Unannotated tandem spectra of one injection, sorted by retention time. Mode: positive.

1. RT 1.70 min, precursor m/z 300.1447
283.1686[999]; 282.1084[538]; 265.3200[52]; 264.1539[42]; 259.1288[39]; 258.2917[21]; 257.1673[20]; 256.0881[29]; 255.1831[118]; 254.1440[78]; 242.1259[56]; 241.0040[41]; 240.1277[74]; 239.1486[34]; 237.1520[94]; 232.1619[30]; 226.0214[52]; 225.1719[51]; 213.1606[54]; 211.8669[98]; 198.1391[23]; 186.1532[19]; 172.9510[47]; 167.1168[20]; 156.9657[27]; 144.8327[18]; 137.0002[21]; 136.0762[29]; 119.1090[20]; 97.1169[25]; 94.0371[19]

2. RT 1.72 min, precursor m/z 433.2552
425.2404[54]; 416.1781[701]; 415.2189[999]; 405.3579[96]; 404.6914[70]; 398.1274[167]; 397.4237[108]; 391.2701[136]; 388.9593[168]; 376.1059[65]; 375.1414[214]; 374.0164[111]; 373.1156[305]; 370.2469[86]; 369.2285[71]; 361.2994[63]; 359.0101[86]; 349.0060[58]; 347.9256[177]; 345.0894[134]; 335.0334[119]; 329.0647[110]; 322.8953[199]; 320.8730[355]; 318.9117[57]; 313.1545[115]; 307.2729[126]; 293.3625[96]; 289.0991[189]; 275.2321[127]; 245.0983[78]; 239.1296[78]; 213.0418[70]; 205.0647[60]; 141.1099[87]; 127.1138[273]

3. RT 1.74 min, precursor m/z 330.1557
313.1813[999]; 312.2184[422]; 311.3468[38]; 302.7150[39]; 298.2122[37]; 295.1194[74]; 294.1219[34]; 286.9532[72]; 285.3427[41]; 284.3432[55]; 277.3088[37]; 276.0061[31]; 272.1823[90]; 269.9740[137]; 267.0688[116]; 258.1922[24]; 256.2137[67]; 253.0797[132]; 251.8680[20]; 249.2263[24]; 244.9551[32]; 240.1419[45]; 238.2696[29]; 231.2344[27]; 228.9398[22]; 223.0383[28]; 220.9138[28]; 209.2524[28]; 208.2303[17]; 186.1467[184]; 169.1560[133]; 167.0924[39]; 145.0424[73]; 125.1243[41]; 122.9799[26]; 122.1145[47]

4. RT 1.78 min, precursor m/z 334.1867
317.1882[999]; 316.1982[268]; 315.2457[63]; 299.1884[247]; 289.2443[50]; 276.0079[65]; 275.0149[94]; 273.9682[107]; 271.2454[159]; 267.2584[57]; 256.9580[153]; 249.1779[72]; 204.1180[130]; 189.1607[45]; 171.1423[442]; 169.1537[311]; 167.0634[289]; 165.1303[59]; 157.1983[111]; 155.1800[101]; 149.1029[146]; 143.0988[73]; 141.0941[65]; 138.9997[86]; 131.0735[68]; 127.0345[93]; 123.1514[107]; 115.1506[300]; 113.0791[219]; 111.1271[119]; 109.0290[214]; 101.0586[365]; 99.0872[235]; 97.1243[328]; 95.1270[49]; 85.0822[45]

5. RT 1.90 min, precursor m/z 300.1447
283.0960[999]; 282.1004[473]; 265.1936[31]; 264.1176[37]; 258.9630[22]; 258.1014[38]; 256.9368[19]; 255.1985[38]; 254.1555[67]; 241.0155[27]; 240.0744[50]; 238.1134[48]; 237.0585[114]; 228.0992[29]; 227.0672[36]; 225.9825[36]; 225.1604[31]; 208.2115[21]; 207.2230[16]; 171.1348[33]; 155.1275[18]; 152.1977[40]; 137.0791[17]; 126.9526[15]

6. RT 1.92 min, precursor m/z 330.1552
313.9379[39]; 313.0942[999]; 312.1306[254]; 311.3324[46]; 300.1055[36]; 295.0910[177]; 294.1688[60]; 287.9622[50]; 287.0063[32]; 286.0326[40]; 285.1984[47]; 284.2829[58]; 277.0609[26]; 273.0338[33]; 271.9614[132]; 271.1312[127]; 270.2062[100]; 269.2097[24]; 267.1644[65]; 258.0061[65]; 256.2069[48]; 255.3007[49]; 253.1776[76]; 242.0084[22]; 231.1554[32]; 221.2084[22]; 211.0244[27]; 207.2620[126]; 186.0864[138]; 185.0175[37]; 183.2128[37]; 177.1043[24]; 169.1141[48]; 153.1128[29]; 145.0041[93]; 109.0977[34]

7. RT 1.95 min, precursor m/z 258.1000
241.0675[999]; 240.0974[260]; 229.9270[31]; 228.2276[10]; 226.0599[35]; 225.1815[12]; 223.0458[30]; 216.0341[37]; 213.2477[53]; 212.2457[12]; 201.0592[31]; 199.9380[32]; 198.9684[52]; 198.0844[47]; 195.1843[12]; 181.1860[21]; 168.0512[13]; 156.1635[11]; 137.1100[11]

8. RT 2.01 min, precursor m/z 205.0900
205.0861[999]; 187.9243[20]; 187.1114[35]; 187.0760[34]; 178.9608[32]; 177.1272[55]; 177.0911[69]; 163.1119[99]; 163.0750[57]; 161.8923[19]; 161.0950[23]; 159.1166[85]; 159.0804[24]; 158.9790[26]; 149.1317[28]; 149.0960[31]; 147.0023[22]; 145.1003[33]; 144.8422[16]; 135.1169[33]; 135.0808[29]; 133.0179[16]; 131.0859[26]; 100.9158[16]

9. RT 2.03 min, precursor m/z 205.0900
201.1520[25]; 188.1789[65]; 187.1837[968]; 177.1666[621]; 164.9851[30]; 164.0750[244]; 159.1493[212]; 152.1464[52]; 149.0756[999]; 145.0866[170]; 142.9889[30]; 135.1754[86]; 119.1331[29]; 111.0760[77]; 109.0595[98]; 104.1060[39]

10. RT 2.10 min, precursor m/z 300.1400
292.2188[21]; 286.0717[16]; 283.1234[999]; 282.1153[387]; 269.1004[15]; 265.2321[44]; 264.2930[51]; 258.9164[35]; 258.1695[45]; 255.1861[36]; 254.1509[47]; 242.1667[55]; 241.1440[63]; 239.1210[43]; 236.9678[63]; 226.1397[20]; 223.0269[25]; 220.9283[30]; 212.1990[35]; 210.0130[22]; 184.2180[14]; 180.8855[18]; 179.1736[19]; 170.0391[22]; 168.9877[22]; 168.0789[20]; 162.1226[15]; 153.1645[21]; 114.0149[14]; 109.1463[17]

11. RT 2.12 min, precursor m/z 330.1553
313.1436[999]; 312.2576[253]; 311.0848[52]; 299.1028[23]; 295.1646[114]; 288.0663[37]; 286.1939[24]; 285.1996[94]; 284.0887[54]; 280.2134[24]; 271.0655[91]; 270.1768[174]; 269.1124[43]; 268.2406[33]; 267.2510[75]; 259.0436[23]; 256.2729[59]; 255.2182[58]; 254.2647[47]; 253.1740[193]; 243.1451[25]; 231.9515[23]; 223.0748[27]; 221.2417[33]; 215.2604[27]; 213.2594[35]; 209.0275[67]; 207.1844[127]; 197.0994[39]; 195.0783[27]; 186.1599[197]; 169.1595[131]; 149.0999[24]; 145.1250[38]; 124.1629[29]; 115.1156[36]

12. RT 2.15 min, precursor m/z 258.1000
241.8066[11]; 241.0905[999]; 240.1254[288]; 239.1251[16]; 236.1643[33]; 231.1585[20]; 230.0455[21]; 226.0688[21]; 223.0330[103]; 217.0485[62]; 216.1042[23]; 215.1522[18]; 214.0194[41]; 213.1227[56]; 212.1270[83]; 208.1866[12]; 200.0689[34]; 198.9176[42]; 198.1010[122]; 197.1272[14]; 195.9825[23]; 186.0458[18]; 183.0961[15]; 182.0093[36]; 167.0909[58]; 165.0087[16]; 160.0507[19]; 139.0687[22]; 121.9052[16]; 117.1120[13]; 109.0095[21]; 104.0902[12]; 90.0823[32]

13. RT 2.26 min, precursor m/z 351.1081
349.2263[23]; 308.1706[85]; 305.3214[43]; 305.1777[23]; 304.3156[212]; 304.1733[21]; 303.3087[95]; 292.1466[30]; 291.1587[23]; 218.1562[52]; 211.1341[186]; 210.1287[551]; 202.1086[27]; 194.1072[56]; 193.1019[499]; 192.1183[24]; 192.0960[999]; 191.0898[380]; 172.1232[83]; 171.1202[644]; 165.1286[70]; 165.0918[27]; 164.1231[345]; 163.1171[384]; 162.1109[107]; 159.0766[181]; 143.0889[90]; 141.0663[141]; 134.0905[57]; 133.1042[53]; 133.0839[45]; 123.1175[23]; 123.0802[21]; 117.0727[21]; 115.0940[98]; 97.0140[20]

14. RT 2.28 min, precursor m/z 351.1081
334.1404[37]; 333.2297[453]; 332.2874[511]; 331.2913[272]; 330.2566[26]; 323.2905[22]; 319.1914[40]; 318.1408[20]; 315.3029[48]; 308.1966[91]; 306.1516[26]; 305.2650[114]; 304.2667[244]; 303.1516[146]; 293.1286[74]; 292.1726[44]; 291.1484[31]; 289.2187[18]; 287.1140[18]; 267.0425[26]; 245.2616[19]; 239.1898[21]; 231.2357[20]; 219.2223[34]; 218.1458[154]; 212.1855[30]; 211.0926[449]; 210.0638[999]; 193.1699[42]; 192.1764[86]; 191.1274[27]; 172.2039[23]; 171.0786[176]; 163.1429[114]; 141.1237[23]; 133.1227[25]

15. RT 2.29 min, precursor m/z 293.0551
276.2039[13]; 275.0348[764]; 261.0145[999]; 257.1742[15]; 250.2252[12]; 247.0741[11]; 243.0059[155]; 228.9847[19]; 217.0745[24]; 215.0261[931]; 199.0845[21]; 197.0492[384]; 193.1915[12]; 167.0537[10]

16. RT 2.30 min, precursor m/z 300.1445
283.1555[999]; 282.1464[212]; 281.0913[24]; 272.2029[89]; 269.0479[10]; 268.0730[87]; 265.1110[15]; 264.1658[11]; 260.0542[12]; 258.2098[30]; 257.1427[23]; 254.2214[30]; 241.1459[13]; 240.1565[50]; 237.1794[22]; 236.1456[11]; 225.2377[19]; 224.1410[16]; 208.0547[13]; 202.1411[153]; 200.1062[11]; 197.1502[10]; 193.1096[13]; 171.1596[54]; 168.1276[11]; 132.1127[13]; 114.1440[65]

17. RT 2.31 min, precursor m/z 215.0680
198.1093[11]; 197.0493[74]; 185.0693[27]; 182.9797[31]; 172.1893[26]; 168.1238[12]; 165.0425[117]; 137.0574[36]; 119.0514[999]; 101.0441[238]; 97.0018[103]; 89.0821[11]; 83.0810[189]; 71.0923[57]

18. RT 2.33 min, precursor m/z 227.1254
227.1271[418]; 210.1856[23]; 209.1302[10]; 195.0961[42]; 194.0920[28]; 189.1133[11]; 181.1217[10]; 171.1017[52]; 169.0871[10]; 167.0797[12]; 167.0435[14]; 153.0844[13]; 152.0818[12]; 137.0686[10]; 127.0154[67]; 125.0961[59]; 125.0712[12]; 123.0808[13]; 121.1010[11]; 114.0662[999]; 113.0601[10]; 100.1115[11]; 97.1011[19]

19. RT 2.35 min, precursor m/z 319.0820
273.1800[106]; 272.1737[400]; 271.1678[191]; 192.0954[112]; 191.0905[51]; 176.0722[39]; 175.1180[54]; 175.1099[51]; 164.1203[70]; 163.1169[387]; 162.1115[83]; 160.0596[41]; 134.0905[85]; 133.0846[97]; 111.0683[128]; 110.0648[999]; 100.0757[63]; 99.0438[48]

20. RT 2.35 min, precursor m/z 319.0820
309.2516[51]; 302.0867[214]; 301.1416[999]; 300.1169[746]; 299.1534[309]; 298.3338[79]; 291.2361[56]; 290.2316[53]; 289.1562[44]; 287.1190[121]; 277.1766[82]; 276.0655[59]; 274.2182[56]; 273.2249[303]; 272.2055[471]; 271.1238[205]; 261.1086[51]; 260.1382[73]; 259.1306[180]; 258.1008[47]; 243.0856[83]; 221.2830[242]; 205.1697[48]; 199.7609[44]; 199.0993[54]; 176.9961[86]; 172.0682[52]; 169.0088[52]; 165.1473[49]; 164.2045[57]; 162.1216[80]; 158.1848[59]; 157.0874[79]; 149.0959[51]; 133.0518[97]; 89.0670[55]

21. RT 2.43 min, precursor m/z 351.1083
322.2260[56]; 314.9756[57]; 308.1720[115]; 304.3159[158]; 303.3106[103]; 291.1392[109]; 282.2055[47]; 256.1051[55]; 218.1566[61]; 211.1332[109]; 210.1288[440]; 208.7580[55]; 205.1089[51]; 197.0815[47]; 194.1074[54]; 193.1009[299]; 192.0957[719]; 191.0901[324]; 186.1770[47]; 172.1237[111]; 171.1201[999]; 169.9334[47]; 165.0910[56]; 164.1228[193]; 163.1169[291]; 162.1095[80]; 159.0766[279]; 146.9656[47]; 143.0889[131]; 143.0810[57]; 141.0661[271]; 133.1037[51]; 123.0410[54]; 115.0936[144]

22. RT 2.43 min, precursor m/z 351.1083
334.1714[62]; 333.2575[494]; 332.3423[449]; 331.2947[180]; 330.2523[37]; 319.2131[68]; 315.2217[94]; 309.1375[47]; 308.2472[224]; 305.3449[54]; 304.3678[106]; 303.2750[41]; 293.1788[96]; 291.1186[155]; 277.1449[30]; 267.2096[49]; 249.1166[48]; 239.0839[54]; 238.0325[94]; 237.0971[107]; 230.2815[40]; 229.2815[33]; 221.1535[42]; 219.1872[59]; 218.1826[283]; 211.0768[296]; 210.1101[999]; 201.1382[31]; 193.1704[67]; 192.1212[50]; 173.1108[46]; 172.1369[86]; 171.1072[268]; 164.0946[49]; 163.1702[86]; 137.0234[32]

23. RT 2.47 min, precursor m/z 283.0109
266.1328[31]; 265.1108[206]; 251.1985[21]; 250.1772[13]; 247.2805[30]; 239.2056[134]; 224.9899[42]; 223.1465[125]; 221.1819[53]; 219.2305[30]; 209.0475[48]; 208.1266[30]; 196.9671[12]; 195.0826[215]; 193.1429[10]; 180.9565[14]; 177.0831[999]; 161.1419[36]; 151.1049[29]; 149.1842[12]; 140.0154[11]; 137.0935[27]; 133.0515[902]; 122.9866[13]; 121.0452[20]; 111.0233[16]; 89.0531[619]

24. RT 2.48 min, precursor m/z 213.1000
196.1890[206]; 195.1633[665]; 194.0453[220]; 185.1296[494]; 182.9604[176]; 181.9203[71]; 180.9162[48]; 170.1394[29]; 169.2130[129]; 153.0734[999]; 152.1598[229]; 151.0853[38]; 139.0068[39]; 138.0969[147]; 137.0412[31]; 124.0976[23]; 123.0584[37]; 117.0841[59]; 113.1095[231]; 109.9917[34]; 100.1054[22]; 99.0354[40]; 95.1044[32]; 88.1225[70]; 83.0437[53]; 62.9583[25]

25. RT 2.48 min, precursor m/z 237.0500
220.1794[35]; 219.1450[509]; 218.0318[22]; 209.1102[46]; 205.0341[999]; 196.0023[16]; 195.1465[36]; 192.1596[22]; 191.1652[49]; 181.1482[59]; 179.1390[91]; 178.2132[21]; 177.1591[160]; 176.1540[14]; 173.0223[218]; 171.0399[28]; 164.1324[11]; 162.1350[207]; 161.0013[23]; 160.1758[25]; 155.1475[20]; 153.0496[23]; 151.1571[26]; 149.1019[33]; 141.0370[34]; 139.1086[18]; 136.0982[12]; 135.1810[14]; 133.1707[21]; 131.0486[14]; 123.1640[101]; 119.0581[259]; 109.1128[22]; 105.0989[26]; 104.1251[147]; 87.1008[40]

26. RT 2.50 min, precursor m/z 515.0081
268.9988[489]; 186.9955[999]; 104.9922[338]

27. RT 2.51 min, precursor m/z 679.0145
351.0026[12]; 268.9987[999]; 186.9955[468]; 104.9921[112]

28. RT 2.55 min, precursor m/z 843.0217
760.9579[424]; 678.9773[999]; 677.4160[28]; 597.0627[53]; 514.9567[196]; 433.0276[13]

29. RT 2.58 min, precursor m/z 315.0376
298.1570[34]; 297.2581[97]; 296.2397[27]; 287.0792[17]; 283.9750[23]; 282.9549[999]; 279.2516[11]; 272.0035[29]; 269.2201[46]; 255.1919[131]; 251.1289[16]; 239.1472[12]; 233.0775[138]; 227.2092[17]; 219.0617[116]; 213.0889[42]; 202.0905[12]; 199.2507[25]; 197.1292[15]; 191.2157[11]; 187.1054[53]; 183.0367[11]; 182.1926[12]; 181.1237[33]; 173.2113[18]; 170.0945[102]; 169.0033[41]; 156.1318[24]; 155.1913[17]; 154.0960[17]; 151.0273[16]; 140.0555[27]; 139.1390[33]; 137.9857[49]; 125.0711[15]; 104.9831[59]

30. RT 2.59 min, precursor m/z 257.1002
240.1906[83]; 239.1656[273]; 238.1644[23]; 227.0967[61]; 225.1222[141]; 220.2123[41]; 214.1372[95]; 213.0366[26]; 201.1264[44]; 199.1224[62]; 197.1465[379]; 196.2070[32]; 193.2159[64]; 188.9826[74]; 184.1669[34]; 183.0148[21]; 182.1379[106]; 180.9182[27]; 180.2120[49]; 175.1150[172]; 171.1905[28]; 165.0455[29]; 159.0710[999]; 157.1677[21]; 155.1130[198]; 152.9231[28]; 140.0318[27]; 131.0779[62]; 126.1049[23]; 124.9967[40]; 119.0988[30]; 117.0696[48]; 92.1165[25]; 88.0991[22]; 85.0775[26]; 83.0721[27]

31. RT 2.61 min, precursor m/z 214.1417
214.1405[999]; 196.1501[71]; 195.1233[26]; 186.1299[406]; 172.1302[34]; 171.2170[182]; 168.0361[19]; 155.1840[53]; 152.9638[206]; 152.1135[64]; 119.9139[26]; 115.1544[81]; 111.0699[23]

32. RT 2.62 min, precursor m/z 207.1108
190.1605[40]; 189.1916[999]; 179.1190[73]; 175.0148[38]; 171.2003[34]; 165.1817[253]; 163.0854[26]; 150.1746[84]; 149.1703[73]; 148.1779[38]; 147.1832[59]; 143.1274[50]; 134.9976[16]; 132.9409[291]; 131.0302[260]; 124.9298[89]; 114.0975[22]; 109.1181[276]; 89.0516[51]; 81.0687[68]

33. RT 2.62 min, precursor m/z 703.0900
635.1252[12]; 620.9579[664]; 620.1194[42]; 553.0108[18]; 539.6243[11]; 538.9548[432]; 538.0791[28]; 456.9616[14]; 383.8101[13]; 382.9660[999]; 350.9580[655]

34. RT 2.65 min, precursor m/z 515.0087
268.9989[479]; 186.9956[999]; 104.9922[331]

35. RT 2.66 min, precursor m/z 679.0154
351.0015[13]; 268.9987[999]; 186.9955[468]; 104.9921[109]

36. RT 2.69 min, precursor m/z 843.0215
760.9544[393]; 678.9331[999]; 677.5644[17]; 596.9105[62]; 514.9702[191]

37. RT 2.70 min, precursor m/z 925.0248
843.0142[820]; 841.8692[43]; 760.9891[999]; 759.1966[26]; 679.0145[81]; 596.9630[103]; 514.9623[27]

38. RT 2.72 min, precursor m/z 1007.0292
924.9999[246]; 843.0651[999]; 842.1111[114]; 760.9792[55]; 679.0099[81]; 515.0750[18]

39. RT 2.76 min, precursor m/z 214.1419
196.2377[999]; 185.2249[517]; 168.1513[116]; 149.9098[169]; 97.0283[151]; 83.0574[161]

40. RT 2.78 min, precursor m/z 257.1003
240.1161[57]; 238.8747[100]; 228.8209[22]; 225.1219[58]; 215.1302[23]; 213.1395[20]; 211.2017[14]; 197.1325[36]; 196.1886[10]; 195.1634[19]; 193.0697[15]; 188.9867[40]; 183.1042[25]; 182.1279[46]; 180.1590[10]; 175.1424[138]; 173.2004[20]; 169.1122[20]; 165.1245[14]; 159.0315[999]; 155.0053[89]; 141.0840[34]; 139.1343[18]; 138.0962[23]; 131.1585[104]; 127.0762[27]; 126.0028[15]; 111.1174[24]; 87.0508[15]

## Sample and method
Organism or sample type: Homo sapiens
Mass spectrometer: LTQ Velos ETD
Preparation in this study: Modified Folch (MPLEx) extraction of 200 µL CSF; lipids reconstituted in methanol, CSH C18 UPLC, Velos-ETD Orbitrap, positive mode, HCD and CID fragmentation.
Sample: material: cerebrospinal fluid; clinical group: reference population (no known metabolic disease); method: lipidomics LC-MS/MS positive mode
Dataset: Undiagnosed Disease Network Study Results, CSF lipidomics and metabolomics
